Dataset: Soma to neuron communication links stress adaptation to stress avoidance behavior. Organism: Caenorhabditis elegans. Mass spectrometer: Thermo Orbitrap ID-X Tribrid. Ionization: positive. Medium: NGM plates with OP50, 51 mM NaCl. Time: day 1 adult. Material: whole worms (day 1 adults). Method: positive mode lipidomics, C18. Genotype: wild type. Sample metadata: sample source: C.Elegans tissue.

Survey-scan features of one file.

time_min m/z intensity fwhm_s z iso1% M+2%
20.14 738.733 7.5e5 5 - - -
20.14 974.817 7.3e5 8 1 63 -
20.14 782.714 4.3e5 9 - - -
20.14 954.811 3.7e5 24 - - -
20.14 490.337 3.0e5 114 - - -
20.14 839.753 1.9e5 11 - - -
20.14 465.377 1.7e5 59 - - -
20.14 849.737 1.6e5 12 - - -
20.16 920.826 1.6e6 8 1 57 -
20.16 994.818 6.7e5 8 1 67 -
20.16 988.832 6.6e5 15 1 83 -
20.16 948.857 5.2e5 17 1 72 30
20.16 858.743 3.4e5 11 - - -
20.16 1095.939 2.5e5 15 - - -
20.16 1081.924 2.3e5 9 - - -
20.16 430.280 2.1e5 228 - - -
20.16 488.322 2.1e5 68 - - -
20.19 930.811 1.4e6 11 1 81 -
20.19 894.811 9.2e5 6 1 56 -
20.19 722.738 6.1e5 6 - - -
20.19 948.792 5.5e5 12 - - -
20.19 884.756 5.1e5 11 - - -
20.19 899.789 4.6e5 17 - - -
20.19 974.874 4.5e5 23 1 73 -
20.19 418.280 3.6e5 201 - - -
20.19 936.712 3.3e5 6 - - -
20.19 506.332 3.1e5 193 - - -
20.19 859.678 3.0e5 6 - - -
20.19 923.709 2.9e5 9 - - -
20.19 402.285 2.9e5 99 - - -
20.19 971.847 2.8e5 6 - - -
20.19 970.843 2.6e5 20 - - -
20.19 372.274 1.8e5 67 - - -
20.19 428.300 1.6e5 31 - - -
20.21 732.723 1.4e6 6 - - -
20.21 1000.832 7.3e5 9 1 64 -
20.21 795.647 7.1e5 6 1 51 -
20.21 687.665 6.2e5 6 - - -
20.21 922.774 4.9e5 11 - - -
20.21 958.843 4.9e5 50 1 68 -
20.21 432.295 4.5e5 180 - - -
20.21 1000.888 3.3e5 18 1 82 -
20.21 504.353 3.2e5 28 - - -
20.21 935.709 2.8e5 9 - - -
20.21 1099.934 2.7e5 23 - - -
20.21 702.536 2.6e5 78 - - -
20.21 464.321 2.3e5 65 - - -
20.21 385.346 2.2e5 152 - - -
20.21 1014.903 2.1e5 11 - - -
20.21 394.280 2.1e5 52 - - -
20.21 492.316 1.8e5 178 - - -
20.21 901.768 1.8e5 9 - - -
20.24 950.817 1.9e6 11 1 69 -
20.24 910.775 1.2e6 11 - - -
20.24 1014.848 8.6e5 9 1 81 -
20.24 810.754 7.5e5 11 1 50 -
20.24 887.788 6.7e5 14 - - -
20.24 614.484 5.2e5 120 - - -
20.24 885.694 5.1e5 9 1 78 -
20.24 821.662 2.4e5 14 1 72 -
20.24 989.892 2.4e5 29 - - -
20.24 548.379 1.8e5 65 - - -
20.26 972.801 1.7e6 8 1 88 -
20.26 996.834 9.0e5 6 1 58 -
20.26 764.574 6.2e5 82 - - -
20.26 982.818 5.3e5 9 - - -
20.26 730.707 4.2e5 8 1 47 -
20.26 1029.866 3.6e5 6 - - -
20.26 1028.861 3.3e5 11 - - -
20.26 432.332 2.2e5 155 - - -
20.26 502.337 2.1e5 75 - - -
20.29 970.785 1.6e6 9 - - -
20.29 946.842 9.4e5 18 - - -
20.29 872.760 8.3e5 11 - - -
20.29 736.718 8.2e5 11 - - -
20.29 808.730 7.6e5 9 - - -
20.29 776.749 7.2e5 8 1 54 -
20.29 908.824 6.5e5 9 - - -
20.29 722.684 6.2e5 6 - - -
20.29 744.686 6.0e5 14 1 44 -
20.29 880.794 5.3e5 9 - - -
20.29 685.610 5.3e5 8 - - -
20.29 783.647 5.2e5 6 - - -
20.29 734.702 5.0e5 9 - - -
20.29 847.677 4.4e5 9 - - -
20.29 358.259 2.4e5 41 - - -
20.29 444.295 2.4e5 96 - - -
20.31 913.804 1.3e6 12 - - -
20.31 736.753 6.1e5 11 1 68 -
20.31 926.780 5.9e5 9 - - -
20.31 809.662 4.9e5 12 1 56 -
20.31 962.872 3.7e5 20 - - -
20.31 460.327 3.2e5 37 - - -
20.31 984.832 2.7e5 11 - - -
20.31 414.285 2.0e5 46 - - -
20.31 695.709 1.8e5 9 - - -
20.34 901.804 1.6e6 17 - - -
20.34 479.392 1.3e6 85 1 19 -
20.34 825.773 4.5e5 20 - - -
20.36 984.800 1.7e6 6 1 70 27
20.36 493.408 7.0e5 62 - - -
20.36 988.888 4.1e5 21 - - -
20.36 911.709 3.7e5 9 1 89 -
20.36 406.280 3.4e5 81 - - -
20.36 835.677 2.9e5 11 - - -
20.36 520.348 2.9e5 67 - - -
20.36 644.494 2.8e5 66 - - -
20.36 615.487 2.6e5 53 - - -
20.36 383.331 2.2e5 66 - - -
20.36 400.269 2.1e5 79 - - -
20.36 448.327 2.0e5 44 - - -
20.36 336.202 1.8e5 9 - - -
20.39 934.841 1.2e6 8 1 60 -
20.39 1443.325 6.9e5 8 - - -
20.39 797.663 5.0e5 8 - - -
20.39 1010.850 4.9e5 5 - - -
20.39 907.815 4.4e5 12 - - -
20.39 963.877 3.2e5 21 - - -
20.39 672.525 2.2e5 15 - - -
20.39 518.332 1.8e5 47 - - -
20.39 536.343 1.6e5 35 - - -
20.42 996.834 1.8e6 8 - - -
20.42 1469.342 9.1e5 6 - - -
20.42 1097.955 7.1e5 6 1 87 -
20.42 1083.939 7.0e5 8 1 66 -
20.42 873.694 5.5e5 6 - - -
20.42 420.295 2.4e5 76 - - -
20.42 458.311 2.2e5 29 - - -
20.42 950.871 2.2e5 12 - - -
20.42 390.285 2.0e5 105 - - -
20.42 371.315 1.8e5 79 - - -
20.44 675.665 1.9e6 6 1 54 -
20.44 720.721 1.8e6 6 1 59 -
20.44 748.717 1.8e6 6 1 44 -
20.44 1004.863 1.7e6 8 1 64 -
20.44 668.655 1.7e6 6 1 50 -
20.44 738.733 1.6e6 8 1 54 -
20.44 961.801 1.2e6 9 1 46 -
20.44 752.749 1.1e6 11 - - -
20.44 718.707 8.2e5 8 1 46 -
20.44 746.701 7.3e5 6 - - -
20.44 733.719 6.7e5 6 1 41 -
20.44 792.769 5.6e5 8 - - -
20.44 652.629 5.1e5 6 - - -
20.44 861.694 2.5e5 8 - - -
20.44 344.243 2.3e5 81 - - -
20.44 659.513 2.0e5 24 - - -
20.44 290.160 1.8e5 12 - - -
20.47 1002.848 5.8e5 12 1 79 -
20.47 1002.904 3.8e5 11 1 48 -
20.47 424.363 2.6e5 41 - - -
20.47 527.434 2.3e5 72 - - -
20.47 532.348 2.3e5 12 - - -
20.47 564.374 1.8e5 18 - - -
20.47 480.316 1.7e5 31 - - -
20.49 972.800 1.0e6 11 - - -
20.49 998.849 1.0e6 6 - - -
20.49 974.816 1.0e6 8 1 72 -
20.49 1016.864 9.7e5 8 1 70 -
20.49 810.745 7.5e5 5 - - -
20.49 1099.968 5.5e5 9 - - -
20.49 987.819 4.8e5 8 - - -
20.49 751.561 3.8e5 87 - - -
20.49 922.839 3.0e5 17 - - -
20.49 1030.878 3.0e5 8 - - -
20.49 1029.867 2.3e5 8 - - -
20.49 263.269 2.3e5 37 - - -
20.49 490.300 2.2e5 18 - - -
20.52 734.738 2.1e6 8 1 45 -
20.52 824.771 7.3e5 11 - - -
20.52 732.722 6.9e5 6 - - -
20.52 887.709 5.4e5 6 - - -
20.52 756.698 5.0e5 6 - - -
20.52 1042.879 2.2e5 6 - - -
20.54 753.752 6.8e5 8 - - -
20.54 665.644 5.1e5 6 - - -
20.54 823.679 4.0e5 6 1 57 -
20.54 765.577 3.9e5 76 - - -
20.54 899.710 3.0e5 12 - - -
20.54 849.694 2.5e5 11 - - -
20.54 483.408 2.0e5 14 - - -
20.57 876.766 4.2e5 6 - - -
20.57 534.363 1.8e5 24 - - -
20.59 990.902 2.8e5 31 - - -
20.59 863.707 2.6e5 8 - - -
20.59 688.520 2.0e5 61 - - -
20.59 444.295 1.8e5 12 - - -
20.62 666.639 5.8e5 11 - - -
20.62 913.724 4.6e5 6 - - -
20.62 811.679 4.4e5 9 1 68 -
20.62 837.693 3.3e5 14 1 68 -
20.62 460.290 2.4e5 233 - - -
20.62 434.311 2.3e5 14 - - -
20.62 875.707 2.2e5 15 - - -
20.65 734.701 1.7e6 6 1 44 -
20.65 1018.878 1.1e6 8 1 77 -
20.65 478.301 1.8e5 29 - - -
20.65 504.353 1.8e5 9 - - -
20.65 474.306 1.8e5 174 - - -
20.65 518.332 1.7e5 9 - - -
20.70 680.655 1.0e6 9 - - -
20.70 824.758 9.6e5 6 - - -
20.70 977.835 4.4e5 14 - - -
20.70 825.695 3.9e5 11 1 73 -
20.70 799.678 2.4e5 9 - - -
20.70 535.472 2.0e5 17 - - -
20.72 750.733 1.5e6 6 1 54 -
20.72 1032.893 2.3e5 9 - - -
20.72 989.834 2.3e5 9 - - -
20.72 889.725 2.0e5 9 - - -
20.72 284.294 1.6e5 20 - - -
20.75 790.801 1.4e6 6 1 55 18
20.75 720.722 1.2e6 6 1 55 -
20.75 804.816 1.2e6 8 1 36 -
20.75 851.709 5.8e5 11 1 47 -
20.77 838.777 2.1e6 5 - - -
20.77 813.694 4.6e5 6 - - -
20.80 1008.893 1.1e6 15 - - -
20.85 1020.895 1.2e6 8 1 72 -
20.85 963.819 1.1e6 9 - - -
20.87 964.832 1.3e6 9 1 78 -
20.87 839.710 4.9e5 8 - - -
20.90 549.487 3.3e5 8 - - -
20.90 891.741 2.5e5 8 - - -
20.93 881.836 1.6e6 9 1 42 -
20.93 895.850 1.5e6 6 1 30 -
20.93 736.718 1.0e6 6 1 53 -
20.93 853.724 6.0e5 5 1 71 -
20.95 900.876 1.4e6 5 - - -
20.95 858.832 9.6e5 8 - - -
20.95 848.823 8.5e5 6 - - -
20.95 1009.897 6.2e5 17 - - -
20.95 563.503 1.7e5 9 - - -
20.98 708.686 2.1e6 6 - - -
20.98 778.764 4.9e5 8 - - -
20.98 865.726 4.5e5 6 1 68 -
20.98 1022.909 4.5e5 6 1 55 -
20.98 575.503 3.6e5 8 - - -
21.00 874.740 5.7e5 12 - - -
21.03 879.740 7.3e5 6 - - -
21.05 589.519 2.3e5 15 - - -
21.08 894.759 2.0e5 9 - - -
21.10 1010.910 8.2e5 9 1 79 -
21.10 867.741 2.8e5 8 1 70 -
21.10 577.519 1.7e5 6 - - -
21.13 953.835 1.1e6 27 - - -
21.13 1024.925 6.2e5 9 1 73 -
21.15 909.865 9.1e5 11 1 26 -
21.15 882.759 2.0e5 9 - - -
21.18 893.755 3.7e5 11 - - -
21.18 908.805 3.6e5 8 1 49 -
21.18 329.247 2.2e5 46 - - -
21.20 902.757 9.3e5 8 - - -
21.20 902.770 5.8e5 8 - - -
21.20 907.771 4.7e5 6 1 49 -
21.23 896.805 3.0e5 9 - - -
21.26 1012.926 1.7e6 9 1 71 -
21.26 911.824 4.0e5 8 - - -
21.28 967.852 8.0e5 8 - - -
21.28 923.882 7.8e5 15 1 40 -
21.28 1026.942 7.2e5 12 - - -
21.28 910.821 4.1e5 9 - - -
21.28 921.787 3.1e5 9 1 50 -
21.28 884.806 3.0e5 9 - - -
21.28 1038.941 2.9e5 9 1 87 -
21.31 968.863 1.2e6 12 1 83 -
21.31 937.896 7.9e5 17 1 58 -
21.31 895.772 3.6e5 8 - - -
21.31 266.244 2.4e5 28 - - -
21.33 980.862 9.1e5 8 1 62 -
21.33 909.787 3.0e5 11 1 73 -
21.33 905.895 2.6e5 8 - - -
21.33 846.790 2.6e5 9 - - -
21.36 872.806 1.2e6 8 1 55 -
21.36 886.822 1.2e6 9 1 63 -
21.36 898.821 6.0e5 11 1 68 -
21.36 970.913 2.2e5 12 - - -
21.38 1040.957 7.6e5 8 1 53 -
21.38 1027.945 6.5e5 12 - - -
21.38 912.838 5.6e5 9 1 56 -
21.38 644.494 3.0e5 301 - - -
21.38 936.807 2.1e5 6 - - -
21.41 982.879 9.5e5 14 1 75 -
21.41 848.806 9.3e5 8 1 61 -
21.41 834.790 4.2e5 8 1 57 -
21.41 924.837 2.7e5 11 1 91 -
21.43 951.911 6.8e5 17 1 43 -
21.46 836.806 1.1e6 8 1 53 16
21.46 860.806 1.1e6 9 1 72 -
21.46 994.879 7.7e5 6 1 70 -
21.49 881.836 1.9e6 9 1 32 7
21.49 958.914 1.4e6 8 1 79 -
21.49 921.902 2.9e5 6 - - -
21.49 923.802 2.1e5 8 1 71 -
21.49 966.930 2.0e5 21 - - -
21.49 984.931 2.0e5 9 1 65 -
21.51 900.838 2.1e6 11 1 66 -
21.51 914.853 2.0e6 9 1 75 -
21.51 972.931 1.5e6 8 1 61 -
21.51 1008.894 4.7e5 8 1 67 -
21.51 556.442 3.7e5 303 1 35 -
21.51 1054.974 2.9e5 9 1 90 -
21.51 940.868 2.1e5 12 1 63 -
21.51 998.946 1.9e5 8 1 61 -
21.51 1066.972 1.7e5 9 1 54 -
21.54 928.868 1.1e6 12 1 63 -
21.54 996.895 1.0e6 9 1 59 -
21.54 986.946 6.6e5 14 1 72 -
21.54 926.853 5.4e5 14 1 49 -
21.54 933.900 4.6e5 9 - - -
21.54 468.389 4.1e5 113 - - -
21.54 452.394 3.3e5 114 1 32 -
21.54 932.801 2.7e5 9 - - -
21.54 834.755 1.6e5 56 - - -
21.56 526.431 6.6e5 301 - - -
21.56 570.457 6.1e5 312 1 40 -
21.56 764.574 5.8e5 116 1 65 -
21.56 577.555 4.6e5 6 1 41 -
21.56 438.379 3.9e5 178 - - -
21.56 496.421 3.7e5 306 1 44 -
21.56 937.819 3.7e5 8 1 65 -
21.56 746.562 1.9e5 93 1 41 -
21.56 1068.988 1.9e5 11 - - -
21.56 659.513 1.7e5 250 - - -
21.59 895.850 1.8e6 11 1 29 11
21.59 493.408 1.1e6 47 1 24 -
21.59 1010.911 4.7e5 12 1 68 -
21.59 591.571 2.2e5 8 - - -
21.59 424.363 2.2e5 79 - - -
21.59 925.818 2.1e5 14 1 49 34
21.59 688.520 2.1e5 303 - - -
21.59 672.525 1.9e5 322 1 42 -
21.61 974.946 1.5e6 14 1 61 -
21.61 919.887 1.3e6 9 - - -
21.61 1022.910 6.9e5 8 1 79 -
21.61 951.835 5.2e5 8 1 60 -
21.61 502.316 2.2e5 40 - - -
21.61 873.826 1.8e5 8 - - -
21.64 998.910 1.6e6 9 1 81 -
21.64 1056.989 7.0e5 9 1 95 -
21.64 1036.926 6.0e5 8 1 74 -
21.64 910.870 4.5e5 11 - - -
21.64 512.415 4.4e5 303 - - -
21.64 935.917 4.0e5 15 - - -
21.66 1005.960 1.8e6 14 1 43 12
21.66 944.899 9.5e5 8 1 84 -
21.66 942.885 7.8e5 8 1 69 -
21.66 658.510 4.1e5 315 - - -
21.66 1000.962 3.7e5 8 1 74 -
21.66 584.473 3.5e5 311 - - -
21.66 949.934 3.4e5 9 - - -
21.66 257.168 3.1e5 293 - - -
21.66 957.901 2.3e5 8 - - -
21.69 879.857 1.7e6 8 1 28 -
21.69 1019.975 1.2e6 12 1 45 10
21.69 1012.926 9.3e5 8 1 71 -
21.69 482.405 6.7e5 306 - - -
21.69 750.558 5.6e5 293 1 56 -
21.69 876.801 4.9e5 43 - - -
21.69 1024.925 4.9e5 12 1 65 -
21.69 600.468 3.5e5 320 - - -
21.69 385.346 2.7e5 312 1 38 -
21.69 284.295 2.6e5 284 1 24 -
21.69 939.835 2.4e5 6 1 84 -
21.69 956.900 2.2e5 18 - - -
21.69 1071.004 2.0e5 14 1 81 -
21.71 930.884 2.0e6 11 1 72 -
21.71 874.786 4.0e5 54 - - -
21.71 965.851 3.3e5 9 1 81 -
21.71 1038.940 3.3e5 15 1 81 -
21.71 605.587 2.0e5 8 - - -
21.71 274.274 1.9e5 194 - - -
21.71 1481.270 1.8e5 11 1 101 -
21.71 371.315 1.6e5 294 1 25 -
21.74 988.962 8.5e5 6 1 77 -
21.74 1050.942 3.5e5 12 1 84 -
21.74 924.885 2.7e5 11 - - -
21.74 527.435 2.2e5 193 - - -
21.74 909.825 2.2e5 6 1 74 -
21.74 465.377 1.7e5 288 - - -
21.76 1044.988 2.0e6 12 1 81 31
21.76 890.817 6.0e5 41 - - -
21.76 540.447 3.7e5 306 - - -
21.76 461.367 1.7e5 197 - - -
21.79 1059.004 1.0e6 9 1 76 30
21.79 614.483 4.7e5 317 - - -
21.79 1064.957 4.5e5 6 1 60 -
21.79 979.866 3.4e5 8 1 70 -
21.79 628.499 2.9e5 303 - - -
21.79 1495.286 2.1e5 11 1 76 73
21.82 920.896 8.1e5 8 1 57 -
21.82 1026.942 6.6e5 14 1 64 -
21.82 946.915 6.0e5 9 1 60 -
21.82 1085.020 1.7e5 11 1 84 -
21.82 663.453 1.7e5 288 - - -
21.84 1014.942 2.0e6 9 1 78 -
21.84 991.945 1.5e6 18 - - -
21.84 1263.187 1.2e6 6 1 95 44
21.84 1033.990 5.4e5 18 1 39 10
21.84 1040.957 5.0e5 9 1 85 -
